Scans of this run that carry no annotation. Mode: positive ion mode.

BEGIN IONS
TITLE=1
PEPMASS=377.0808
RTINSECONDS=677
377.079 999
375.311 73
374.303 147
337.231 38
261.051 32
168.002 32
161.970 32
156.136 43
134.944 32
116.055 33
END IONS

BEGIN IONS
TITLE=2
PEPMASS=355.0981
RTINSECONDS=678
355.097 308
353.316 127
353.242 143
337.302 98
336.300 146
317.182 137
303.184 163
238.204 103
157.141 207
156.138 999
END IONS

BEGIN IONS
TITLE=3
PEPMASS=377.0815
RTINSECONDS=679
377.079 999
375.303 46
375.236 26
374.304 17
366.241 17
310.202 17
285.162 19
268.225 22
156.138 42
107.962 16
END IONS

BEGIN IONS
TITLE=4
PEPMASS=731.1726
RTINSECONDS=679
727.579 26
589.552 32
417.277 33
379.073 153
378.081 303
377.078 999
375.306 38
374.301 94
184.070 77
156.139 37
END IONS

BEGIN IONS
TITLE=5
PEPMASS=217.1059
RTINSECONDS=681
217.104 999
214.218 120
206.131 115
176.972 93
170.119 86
169.101 88
155.077 105
144.852 106
142.916 96
133.046 126
END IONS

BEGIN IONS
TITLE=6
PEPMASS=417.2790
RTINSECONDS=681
417.276 999
378.212 79
377.077 100
336.285 71
332.329 71
284.061 71
177.110 82
175.925 75
149.024 79
134.097 71
END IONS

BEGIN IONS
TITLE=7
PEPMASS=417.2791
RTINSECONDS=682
417.274 999
415.343 137
397.760 146
333.208 148
310.311 178
275.886 148
267.069 150
220.931 166
155.082 137
134.999 144
END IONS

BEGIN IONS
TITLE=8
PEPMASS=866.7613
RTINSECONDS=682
565.324 110
555.461 195
554.460 544
553.458 999
505.183 125
337.290 247
337.101 174
336.286 743
331.256 109
201.161 123
END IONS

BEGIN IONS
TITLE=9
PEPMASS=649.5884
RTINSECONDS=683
647.492 160
621.125 122
515.375 118
337.291 366
337.101 151
336.287 999
333.276 237
303.137 117
297.249 115
159.118 118
END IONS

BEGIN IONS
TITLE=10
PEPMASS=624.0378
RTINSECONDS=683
624.031 37
622.029 999
558.014 51
540.004 107
477.988 47
475.991 53
455.985 32
413.974 30
393.970 43
331.955 37
END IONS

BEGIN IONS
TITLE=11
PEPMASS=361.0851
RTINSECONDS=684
361.081 207
359.341 107
335.186 115
305.183 142
294.045 110
283.200 122
173.115 142
172.115 999
149.040 112
116.051 209
END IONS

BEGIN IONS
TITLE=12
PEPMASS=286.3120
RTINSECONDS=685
286.309 999
284.203 125
231.171 103
227.175 92
214.160 86
135.080 148
135.004 90
133.101 116
122.112 99
105.066 87
END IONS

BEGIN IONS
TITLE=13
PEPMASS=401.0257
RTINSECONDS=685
399.277 163
382.256 149
362.086 189
361.082 434
323.174 194
225.098 180
212.140 152
185.085 163
172.116 999
116.054 145
END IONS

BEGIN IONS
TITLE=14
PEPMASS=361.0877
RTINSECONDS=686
361.082 70
174.111 27
173.118 112
172.115 999
116.052 238
END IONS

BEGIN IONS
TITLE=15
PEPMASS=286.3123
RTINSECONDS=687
286.310 999
245.190 91
242.207 111
231.177 96
171.084 99
149.104 103
147.113 120
146.105 100
137.128 90
95.083 123
END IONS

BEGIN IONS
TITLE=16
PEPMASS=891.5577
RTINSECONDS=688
554.460 257
554.358 105
553.456 579
551.374 100
363.079 160
362.085 497
361.083 999
173.120 231
172.115 936
116.053 150
END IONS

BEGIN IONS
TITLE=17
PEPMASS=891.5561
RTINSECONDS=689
554.466 270
553.456 388
467.090 168
463.206 154
436.315 239
361.084 999
309.253 178
174.114 163
173.118 144
172.117 525
END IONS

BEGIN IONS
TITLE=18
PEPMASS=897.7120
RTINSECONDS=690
556.355 60
475.311 55
441.305 53
389.166 110
369.236 66
368.240 146
367.239 999
361.078 79
172.114 66
116.051 80
END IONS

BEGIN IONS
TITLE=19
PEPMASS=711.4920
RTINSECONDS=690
529.474 58
528.477 97
369.235 85
368.241 217
367.238 999
295.200 42
181.025 43
172.116 54
165.082 42
156.137 56
END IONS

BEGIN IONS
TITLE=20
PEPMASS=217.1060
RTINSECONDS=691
217.104 999
215.154 100
205.132 100
175.108 142
162.137 100
149.133 115
139.006 112
128.988 100
114.036 121
109.103 103
END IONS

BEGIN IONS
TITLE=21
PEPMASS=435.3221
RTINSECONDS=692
435.317 999
433.286 123
394.346 97
370.273 107
270.089 97
252.055 101
238.963 120
154.045 94
149.098 120
136.111 118
END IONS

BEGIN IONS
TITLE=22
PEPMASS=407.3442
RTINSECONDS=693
407.341 999
387.068 69
364.253 112
293.203 74
264.269 98
251.165 69
248.146 81
230.046 74
189.054 68
184.076 177
END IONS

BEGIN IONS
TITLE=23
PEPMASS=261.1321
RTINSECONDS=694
261.130 999
259.205 83
243.920 84
241.149 94
222.190 98
203.142 84
189.955 81
157.106 86
119.089 103
107.962 116
END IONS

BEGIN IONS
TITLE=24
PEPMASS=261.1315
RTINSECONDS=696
261.130 999
259.204 167
243.056 77
203.133 96
183.116 88
163.109 76
156.077 88
147.088 93
136.081 77
123.117 85
END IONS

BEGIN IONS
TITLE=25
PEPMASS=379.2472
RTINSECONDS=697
379.245 999
369.719 104
358.237 114
357.240 104
339.182 118
232.130 104
227.166 107
226.950 105
203.077 105
137.056 114
END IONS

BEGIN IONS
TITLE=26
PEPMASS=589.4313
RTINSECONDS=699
589.426 999
587.475 132
547.337 126
427.769 133
425.278 137
337.220 137
309.214 151
235.148 122
216.124 122
172.958 128
END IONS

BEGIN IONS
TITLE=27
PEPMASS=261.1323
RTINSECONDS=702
261.130 999
259.205 377
245.214 65
245.183 75
245.087 64
240.124 90
211.058 77
201.014 63
138.961 60
122.064 72
END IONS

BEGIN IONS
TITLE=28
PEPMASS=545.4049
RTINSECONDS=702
545.398 999
500.244 88
470.524 96
363.708 84
353.177 86
213.113 97
203.179 96
162.954 82
152.061 84
109.101 84
END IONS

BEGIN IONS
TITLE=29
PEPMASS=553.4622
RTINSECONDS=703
553.457 999
551.427 92
551.391 76
469.122 72
407.769 78
385.898 74
377.272 76
320.205 71
287.192 84
284.061 79
END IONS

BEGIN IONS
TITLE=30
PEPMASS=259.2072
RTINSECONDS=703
256.145 637
245.062 767
244.047 840
243.227 695
241.152 709
217.158 999
203.184 579
155.082 521
147.112 637
145.099 564
END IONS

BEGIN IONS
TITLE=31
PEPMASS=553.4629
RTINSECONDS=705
553.458 999
551.637 77
550.618 71
535.248 58
508.207 59
471.353 60
390.246 68
269.224 74
265.105 62
183.114 58
END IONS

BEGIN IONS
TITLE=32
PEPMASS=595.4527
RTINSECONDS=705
579.509 33
529.222 26
328.226 62
327.228 173
311.223 29
310.220 182
309.219 999
307.341 24
307.276 76
287.241 31
END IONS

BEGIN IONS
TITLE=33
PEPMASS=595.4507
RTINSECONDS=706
595.450 81
417.280 44
328.231 77
327.226 146
310.222 332
309.217 999
308.999 37
307.265 35
292.257 34
226.182 55
END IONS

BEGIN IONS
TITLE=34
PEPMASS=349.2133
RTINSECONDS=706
349.210 877
347.185 47
345.200 34
328.230 70
327.227 262
311.226 72
310.377 27
310.222 112
309.218 999
306.283 29
END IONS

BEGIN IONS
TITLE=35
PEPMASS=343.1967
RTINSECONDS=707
343.193 999
341.259 97
305.245 113
287.234 116
250.088 128
207.141 124
193.052 167
165.057 130
161.004 86
105.032 86
END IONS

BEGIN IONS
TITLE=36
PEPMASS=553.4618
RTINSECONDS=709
553.456 999
511.336 39
509.311 47
485.281 36
485.178 38
485.132 36
399.771 36
317.208 52
310.279 37
145.106 36
END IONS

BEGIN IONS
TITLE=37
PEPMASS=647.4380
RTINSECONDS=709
645.440 83
644.012 86
362.212 73
361.205 313
349.213 61
345.206 66
344.197 289
343.193 999
264.266 55
200.165 70
END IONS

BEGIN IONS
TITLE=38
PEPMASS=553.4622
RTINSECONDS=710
553.457 999
551.507 32
551.344 45
550.484 31
530.231 35
509.280 32
465.128 34
438.375 30
286.309 33
155.149 36
END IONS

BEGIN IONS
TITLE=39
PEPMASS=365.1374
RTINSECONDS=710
365.134 999
363.284 300
353.709 124
337.204 142
327.224 197
325.214 168
309.221 150
283.109 117
255.155 117
128.957 153
END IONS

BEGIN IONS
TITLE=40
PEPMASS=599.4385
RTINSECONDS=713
355.217 95
339.208 59
338.208 297
337.205 999
319.194 649
317.741 63
317.242 188
297.279 71
287.237 96
286.314 144
END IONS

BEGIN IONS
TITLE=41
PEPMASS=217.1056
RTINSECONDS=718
217.104 999
204.136 104
187.129 135
186.123 182
178.112 106
177.120 301
165.104 150
154.075 108
151.088 98
121.103 160
END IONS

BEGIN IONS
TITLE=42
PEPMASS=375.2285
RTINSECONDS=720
375.230 999
373.284 114
365.285 87
363.166 101
339.999 100
329.321 88
328.322 146
257.104 84
218.201 93
142.082 110
END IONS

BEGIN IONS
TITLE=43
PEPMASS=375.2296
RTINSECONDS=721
375.225 999
373.252 89
373.217 89
348.295 77
337.198 98
332.274 76
217.205 76
172.114 229
140.146 73
130.999 73
END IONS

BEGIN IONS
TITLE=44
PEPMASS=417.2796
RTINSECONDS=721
417.276 999
370.218 101
369.205 94
351.709 74
350.303 319
349.224 106
319.717 58
239.184 69
233.083 55
149.020 56
END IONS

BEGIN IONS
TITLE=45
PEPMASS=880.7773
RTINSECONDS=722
555.463 71
554.461 392
554.402 32
553.457 827
485.334 30
449.351 31
352.304 68
351.305 213
350.301 999
319.201 34
END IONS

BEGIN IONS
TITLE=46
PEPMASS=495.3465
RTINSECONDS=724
495.342 999
493.328 533
493.262 64
493.222 69
492.319 76
448.313 74
284.269 64
269.243 64
226.073 63
158.960 66
END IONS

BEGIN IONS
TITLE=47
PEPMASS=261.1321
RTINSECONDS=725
261.130 999
259.276 58
259.086 67
222.179 180
219.098 97
215.110 69
213.081 87
205.167 53
150.944 70
119.085 114
END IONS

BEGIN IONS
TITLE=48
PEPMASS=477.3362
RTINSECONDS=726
477.334 999
475.319 875
440.140 257
439.129 583
437.306 164
172.118 244
167.069 210
149.059 293
116.055 239
107.050 536
END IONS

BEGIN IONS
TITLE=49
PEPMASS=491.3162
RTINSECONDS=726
491.314 999
489.288 366
473.378 122
451.314 128
335.851 131
313.210 109
267.209 122
161.087 109
149.016 105
133.098 121
END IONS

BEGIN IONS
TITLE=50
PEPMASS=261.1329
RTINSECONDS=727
261.130 999
259.112 82
222.180 106
221.147 58
216.171 56
203.139 59
203.071 71
191.180 55
161.092 55
157.103 51
END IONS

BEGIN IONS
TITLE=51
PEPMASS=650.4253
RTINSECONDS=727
650.420 999
648.444 156
647.438 162
523.476 150
350.305 115
350.268 131
343.196 121
339.277 144
337.272 125
322.274 290
END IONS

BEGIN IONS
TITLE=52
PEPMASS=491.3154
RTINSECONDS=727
491.311 999
489.351 272
489.292 264
489.098 321
488.465 179
465.302 191
425.335 160
257.155 166
166.985 316
162.997 168
END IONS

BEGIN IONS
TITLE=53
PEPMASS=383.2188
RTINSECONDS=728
383.214 959
341.243 29
331.014 24
327.233 34
174.109 50
173.117 177
172.115 999
167.998 32
156.138 47
116.052 261
END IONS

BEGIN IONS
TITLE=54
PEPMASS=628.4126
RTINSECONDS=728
628.406 999
625.425 67
567.612 58
562.281 60
473.108 59
471.105 64
365.289 65
293.230 58
236.162 56
172.113 67
END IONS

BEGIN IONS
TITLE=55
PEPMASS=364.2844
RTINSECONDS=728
364.281 999
322.134 78
201.156 84
174.107 116
173.117 132
172.114 171
156.140 162
133.103 84
118.051 136
109.103 99
END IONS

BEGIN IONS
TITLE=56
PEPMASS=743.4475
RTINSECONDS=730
385.212 75
384.218 265
383.216 999
173.119 47
172.115 391
116.052 106
END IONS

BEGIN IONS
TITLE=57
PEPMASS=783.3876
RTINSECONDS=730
783.380 999
471.106 211
425.153 565
423.155 870
419.288 186
383.216 208
184.074 468
172.114 946
156.137 842
116.052 392
END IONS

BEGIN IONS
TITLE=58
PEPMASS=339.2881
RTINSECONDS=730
339.284 999
337.268 170
337.104 153
320.301 53
315.185 51
288.296 56
255.180 51
246.150 57
132.993 50
132.085 48
END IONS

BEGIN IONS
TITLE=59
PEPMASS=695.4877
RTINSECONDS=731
693.451 31
692.442 29
385.211 69
384.217 190
383.309 32
383.215 999
335.253 128
173.118 91
172.115 535
116.052 141
END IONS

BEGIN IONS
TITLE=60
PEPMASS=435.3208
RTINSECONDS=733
435.315 999
433.314 217
375.282 102
249.069 104
185.080 101
175.145 166
158.110 113
157.097 202
143.095 113
137.130 99
END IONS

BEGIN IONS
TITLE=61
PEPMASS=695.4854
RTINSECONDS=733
693.436 188
692.576 146
384.217 195
383.285 133
383.216 999
335.253 230
333.215 107
185.077 147
181.100 105
172.113 436
END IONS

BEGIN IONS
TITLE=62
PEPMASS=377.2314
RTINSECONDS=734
377.227 100
375.228 110
363.327 44
358.229 40
335.254 85
295.204 35
201.127 33
172.110 75
157.140 147
156.139 999
END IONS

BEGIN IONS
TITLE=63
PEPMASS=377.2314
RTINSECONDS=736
375.290 61
363.329 54
324.198 59
172.118 136
157.139 70
156.138 999
154.941 59
134.094 53
123.051 60
105.068 59
END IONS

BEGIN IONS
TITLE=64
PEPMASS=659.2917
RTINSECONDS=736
659.285 999
657.420 93
642.449 38
641.414 40
616.181 39
521.506 38
520.508 49
502.490 45
335.258 55
257.222 38
END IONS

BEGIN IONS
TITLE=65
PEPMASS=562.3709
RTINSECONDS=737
562.367 991
560.430 999
560.370 143
559.433 562
517.321 130
423.377 226
258.265 120
257.268 430
256.264 724
196.109 168
END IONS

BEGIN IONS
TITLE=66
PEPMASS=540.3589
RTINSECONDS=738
540.354 999
538.525 51
538.392 47
537.576 67
537.366 39
360.293 37
311.291 63
257.270 47
256.263 135
173.075 44
END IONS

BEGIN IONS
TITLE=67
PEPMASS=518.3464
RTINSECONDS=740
518.339 999
516.395 117
516.250 60
515.389 108
479.349 109
479.312 104
478.348 78
477.328 110
475.317 121
172.117 60
END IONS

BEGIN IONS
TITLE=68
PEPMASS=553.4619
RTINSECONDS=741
553.456 999
550.623 154
537.503 156
536.502 780
518.491 324
506.487 140
301.208 203
282.278 183
265.272 150
264.268 813
END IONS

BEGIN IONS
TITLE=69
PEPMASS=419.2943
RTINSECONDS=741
419.290 999
417.279 140
401.317 142
359.251 90
358.308 96
313.213 100
255.218 96
217.158 98
149.130 83
123.117 76
END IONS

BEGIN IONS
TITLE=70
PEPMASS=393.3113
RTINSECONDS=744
393.308 999
359.255 58
349.190 85
313.169 140
271.169 62
173.010 58
144.102 75
137.070 61
123.119 57
115.086 60
END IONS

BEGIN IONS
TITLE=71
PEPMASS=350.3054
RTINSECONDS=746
350.301 999
348.288 255
329.244 175
319.751 135
311.232 413
309.219 593
307.205 158
184.074 300
183.116 130
149.021 141
END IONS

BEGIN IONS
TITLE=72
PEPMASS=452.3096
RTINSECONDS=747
452.308 999
450.408 282
450.298 112
449.395 133
449.311 178
435.330 124
426.843 139
413.275 127
409.267 149
144.100 163
END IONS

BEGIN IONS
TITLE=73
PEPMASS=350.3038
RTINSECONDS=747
343.786 493
343.280 493
323.378 486
311.236 520
309.219 493
289.243 553
264.268 803
239.230 580
184.073 999
125.001 722
END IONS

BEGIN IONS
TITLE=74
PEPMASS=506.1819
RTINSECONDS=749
506.179 999
504.449 110
464.133 109
463.317 125
420.253 95
393.295 95
351.258 102
337.278 93
337.179 95
215.183 98
END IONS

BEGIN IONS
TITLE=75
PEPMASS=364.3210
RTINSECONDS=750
364.316 999
340.223 346
325.214 175
321.212 252
265.254 151
243.112 137
195.049 153
184.076 151
150.132 164
141.995 135
END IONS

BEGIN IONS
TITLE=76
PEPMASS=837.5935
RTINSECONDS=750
837.588 941
835.662 589
835.517 169
776.588 169
553.466 344
511.325 176
495.343 142
475.320 180
465.342 144
184.072 999
END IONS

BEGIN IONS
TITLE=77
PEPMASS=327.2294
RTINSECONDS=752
284.271 829
266.258 999
265.250 673
248.240 701
210.193 751
189.166 545
168.147 460
164.155 765
153.071 453
140.115 432
END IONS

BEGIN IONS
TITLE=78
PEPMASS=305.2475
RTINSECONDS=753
303.222 955
303.034 686
295.029 969
289.250 776
219.178 999
203.182 686
173.130 835
139.111 671
109.105 850
109.067 656
END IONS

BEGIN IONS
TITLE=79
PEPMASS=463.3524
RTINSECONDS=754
463.350 999
461.368 64
461.302 126
461.271 79
460.334 62
445.310 58
421.306 63
345.108 62
310.307 71
141.154 56
END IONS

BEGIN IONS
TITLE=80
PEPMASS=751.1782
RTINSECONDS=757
751.170 999
749.555 294
748.603 511
687.209 439
395.215 288
313.005 535
312.009 291
311.009 722
184.074 774
175.145 280
END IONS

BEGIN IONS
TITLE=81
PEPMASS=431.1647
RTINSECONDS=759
431.163 999
429.283 131
428.422 125
428.298 105
392.266 103
211.116 111
176.079 107
172.119 269
150.126 133
117.089 174
END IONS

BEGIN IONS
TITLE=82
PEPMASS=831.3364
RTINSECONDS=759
443.128 54
442.133 130
441.130 411
440.134 198
439.133 999
393.208 73
382.060 71
184.072 83
172.115 366
116.052 128
END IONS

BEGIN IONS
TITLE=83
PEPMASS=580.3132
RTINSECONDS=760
580.309 999
565.529 87
564.532 273
354.042 49
300.287 188
283.275 71
282.278 558
189.138 233
172.119 69
156.138 100
END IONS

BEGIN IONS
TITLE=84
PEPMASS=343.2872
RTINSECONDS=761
310.259 168
297.132 130
265.268 369
264.268 639
223.075 137
185.069 251
184.073 999
163.079 133
146.961 130
124.999 308
END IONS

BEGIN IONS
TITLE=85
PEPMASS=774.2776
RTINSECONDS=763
473.099 110
471.098 138
457.124 576
456.131 225
455.128 999
204.085 96
184.072 212
172.114 505
156.137 162
116.052 152
END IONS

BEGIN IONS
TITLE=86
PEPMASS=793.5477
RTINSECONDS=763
793.537 320
727.557 284
726.561 587
725.555 999
666.480 440
542.492 747
473.103 295
472.108 361
447.358 420
184.072 383
END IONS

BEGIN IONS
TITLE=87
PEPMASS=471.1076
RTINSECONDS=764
471.102 999
469.457 275
468.456 537
468.348 131
453.333 155
433.302 206
312.295 229
311.310 127
172.117 402
116.054 149
END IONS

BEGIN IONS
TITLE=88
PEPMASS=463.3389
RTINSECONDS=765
461.385 381
461.335 999
460.336 291
436.377 295
419.291 295
311.290 393
280.047 278
271.258 303
259.048 348
103.982 270
END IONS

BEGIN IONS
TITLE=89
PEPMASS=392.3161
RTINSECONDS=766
392.312 999
390.423 71
374.251 72
371.765 72
347.987 81
310.306 115
203.148 82
184.072 95
172.115 123
116.058 70
END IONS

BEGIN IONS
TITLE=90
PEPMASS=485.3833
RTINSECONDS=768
485.379 999
483.363 227
482.474 213
482.365 200
447.328 195
445.337 236
445.302 238
311.291 207
283.262 263
228.227 294
END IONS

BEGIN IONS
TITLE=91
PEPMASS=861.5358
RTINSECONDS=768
727.536 219
726.553 564
725.556 999
666.478 512
543.493 853
542.493 592
471.103 358
226.949 219
184.071 463
172.112 210
END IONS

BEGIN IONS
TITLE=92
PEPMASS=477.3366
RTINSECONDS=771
477.332 999
475.388 31
475.319 348
475.090 54
469.821 32
459.316 41
439.132 40
167.065 48
149.062 75
116.032 31
END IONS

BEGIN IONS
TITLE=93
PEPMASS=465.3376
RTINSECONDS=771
465.334 999
463.406 137
463.327 289
462.392 126
447.329 121
425.292 81
311.295 284
260.106 78
201.196 140
133.103 86
END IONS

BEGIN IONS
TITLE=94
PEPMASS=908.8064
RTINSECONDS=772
725.559 98
554.459 245
553.456 674
551.375 100
542.487 76
495.555 110
380.345 131
379.336 366
378.332 999
272.118 71
END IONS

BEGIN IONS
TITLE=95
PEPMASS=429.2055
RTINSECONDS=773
429.201 999
426.407 211
284.273 175
226.952 304
186.126 154
172.114 368
150.136 139
137.132 139
116.052 148
90.979 168
END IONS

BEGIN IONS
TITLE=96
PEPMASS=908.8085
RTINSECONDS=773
726.552 123
554.458 179
553.460 999
466.340 151
465.331 151
380.340 167
379.335 331
378.332 903
378.297 421
226.953 127
END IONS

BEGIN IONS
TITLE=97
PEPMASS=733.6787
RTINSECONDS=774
730.581 187
730.476 177
591.568 212
590.558 367
379.339 212
379.300 402
378.331 999
378.299 681
185.075 243
184.070 447
END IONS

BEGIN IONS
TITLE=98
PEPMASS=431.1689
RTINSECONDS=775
431.168 860
245.091 61
229.076 48
228.081 117
227.078 999
204.090 32
172.116 303
167.092 44
166.089 39
116.051 92
END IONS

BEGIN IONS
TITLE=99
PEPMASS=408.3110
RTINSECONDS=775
408.311 82
205.092 39
204.089 233
174.113 32
173.120 104
172.117 999
128.144 28
117.056 20
116.053 194
END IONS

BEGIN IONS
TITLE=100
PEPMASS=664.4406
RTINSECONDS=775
664.441 999
662.669 17
662.438 27
661.971 19
661.441 28
603.427 25
595.458 18
464.114 39
354.946 22
264.272 22
END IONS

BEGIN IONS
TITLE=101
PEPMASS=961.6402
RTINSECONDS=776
726.565 123
725.559 120
666.476 90
553.407 139
434.161 95
433.165 238
432.171 295
431.168 999
227.080 317
172.118 200
END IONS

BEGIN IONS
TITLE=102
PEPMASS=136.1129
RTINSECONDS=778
136.116 999
134.101 137
122.097 40
121.092 311
120.084 152
118.068 23
109.080 43
106.066 87
105.079 30
END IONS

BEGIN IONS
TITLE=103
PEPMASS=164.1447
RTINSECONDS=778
164.147 999
149.124 153
148.114 57
146.100 48
136.113 80
135.108 307
134.097 230
120.083 56
107.067 50
94.083 52
END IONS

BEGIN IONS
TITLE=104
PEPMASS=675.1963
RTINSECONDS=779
673.496 235
672.461 164
643.940 177
643.440 564
642.942 999
642.440 927
472.109 185
217.107 226
184.076 199
150.132 544
END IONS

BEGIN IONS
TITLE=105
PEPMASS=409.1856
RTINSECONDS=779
369.286 184
336.335 145
319.305 177
264.274 128
204.093 232
184.077 98
173.124 160
172.120 999
135.123 71
116.056 133
END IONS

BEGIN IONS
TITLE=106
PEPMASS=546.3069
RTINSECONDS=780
546.311 999
544.485 253
544.293 640
505.345 212
478.342 224
310.226 420
287.238 239
268.174 222
265.158 210
196.114 294
END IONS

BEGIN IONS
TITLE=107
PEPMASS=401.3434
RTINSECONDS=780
401.342 999
392.349 155
389.255 147
383.324 222
327.262 149
302.165 155
184.076 268
173.132 214
119.088 153
95.085 175
END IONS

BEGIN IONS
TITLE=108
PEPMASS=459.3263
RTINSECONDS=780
459.327 999
457.309 245
457.240 217
457.197 123
456.362 104
441.308 128
422.279 123
421.310 214
416.290 110
411.325 109
END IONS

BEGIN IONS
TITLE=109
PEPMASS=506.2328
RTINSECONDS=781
506.228 999
504.440 421
503.368 73
468.347 74
465.333 119
405.325 67
334.109 81
302.145 104
172.116 169
116.054 139
END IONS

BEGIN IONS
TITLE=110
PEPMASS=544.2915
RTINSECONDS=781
544.287 999
542.499 104
542.461 107
541.554 113
477.339 123
323.192 106
283.199 124
265.156 172
196.111 136
170.071 102
END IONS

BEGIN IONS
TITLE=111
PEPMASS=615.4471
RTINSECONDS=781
615.442 999
613.459 195
613.280 102
612.294 88
612.275 92
489.350 78
295.058 201
265.154 72
206.007 173
136.113 159
END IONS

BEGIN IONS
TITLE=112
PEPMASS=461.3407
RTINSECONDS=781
461.338 999
459.372 46
459.324 296
443.352 59
416.337 46
415.343 83
270.240 50
157.096 47
150.126 136
135.002 49
END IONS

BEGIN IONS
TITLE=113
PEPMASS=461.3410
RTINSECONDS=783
461.338 999
459.323 284
458.370 30
458.195 25
420.292 35
419.343 33
306.164 23
217.117 22
182.014 28
163.109 23
END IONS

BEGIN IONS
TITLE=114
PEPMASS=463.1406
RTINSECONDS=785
463.135 442
461.336 999
259.048 325
245.090 81
236.060 228
227.076 189
174.111 94
172.116 316
139.135 218
116.053 277
END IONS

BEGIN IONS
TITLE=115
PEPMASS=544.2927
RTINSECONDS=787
544.288 999
542.460 85
541.467 111
477.333 95
372.170 243
293.185 111
253.196 86
239.135 84
196.116 97
150.130 172
END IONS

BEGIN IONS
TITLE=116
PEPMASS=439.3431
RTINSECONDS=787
439.343 999
437.390 174
437.313 424
421.340 290
420.334 172
419.327 170
379.331 161
196.113 174
172.114 208
125.139 174
END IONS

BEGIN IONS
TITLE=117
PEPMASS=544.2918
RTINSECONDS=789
544.290 999
542.493 341
542.452 875
510.840 414
510.340 600
479.354 430
477.338 387
310.226 840
204.089 627
196.115 391
END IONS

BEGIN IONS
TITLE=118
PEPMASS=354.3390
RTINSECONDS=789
354.337 999
352.355 43
292.216 22
285.263 22
264.270 100
231.222 25
213.182 24
184.073 120
157.146 26
125.095 22
END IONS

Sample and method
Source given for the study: mixed oral bacterial isolates
Instrument: maXis
Sample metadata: material: biofilm extract
Project: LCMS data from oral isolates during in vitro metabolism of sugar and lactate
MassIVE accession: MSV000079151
